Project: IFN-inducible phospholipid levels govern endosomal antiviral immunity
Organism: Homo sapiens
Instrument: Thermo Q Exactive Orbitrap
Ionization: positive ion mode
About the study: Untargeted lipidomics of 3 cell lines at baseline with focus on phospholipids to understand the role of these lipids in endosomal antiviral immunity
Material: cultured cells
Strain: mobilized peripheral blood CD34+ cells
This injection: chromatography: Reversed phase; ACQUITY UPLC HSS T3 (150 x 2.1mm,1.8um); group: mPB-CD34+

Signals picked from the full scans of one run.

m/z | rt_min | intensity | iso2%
280.092 | 0.99 | 1.8e6 | -
560.788 | 0.99 | 1.8e6 | -
230.938 | 0.99 | 1.3e6 | -
246.868 | 0.99 | 1.1e6 | -
470.913 | 0.99 | 8.6e5 | -
164.948 | 0.99 | 6.5e5 | -
299.009 | 0.99 | 6.0e5 | -
548.922 | 1.01 | 7.0e6 | 60
326.957 | 1.01 | 6.6e6 | 32
630.924 | 1.01 | 6.4e6 | 65
712.927 | 1.01 | 5.6e6 | 62
260.928 | 1.01 | 3.7e6 | -
326.873 | 1.01 | 2.2e6 | -
186.912 | 1.01 | 2.1e6 | -
688.883 | 1.01 | 2.0e6 | -
690.880 | 1.01 | 2.0e6 | -
770.886 | 1.01 | 1.9e6 | -
772.884 | 1.01 | 1.6e6 | -
854.887 | 1.01 | 1.6e6 | -
852.888 | 1.01 | 1.5e6 | -
468.898 | 1.01 | 1.1e6 | -
394.944 | 1.01 | 1.1e6 | -
936.889 | 1.01 | 9.9e5 | -
934.892 | 1.01 | 9.3e5 | -
550.900 | 1.01 | 9.2e5 | -
482.892 | 1.01 | 9.1e5 | -
328.870 | 1.01 | 8.3e5 | -
564.896 | 1.01 | 8.1e5 | -
552.916 | 1.01 | 6.7e5 | -
484.889 | 1.01 | 6.5e5 | -
400.889 | 1.01 | 6.0e5 | -
616.908 | 1.01 | 5.7e5 | -
566.893 | 1.01 | 4.9e5 | -
490.963 | 1.01 | 2.6e7 | 31
408.960 | 1.01 | 2.4e7 | 32
572.966 | 1.01 | 1.9e7 | 29
794.930 | 1.01 | 4.4e6 | 71
876.933 | 1.01 | 3.1e6 | -
424.934 | 1.01 | 2.3e6 | -
878.931 | 1.01 | 2.1e6 | -
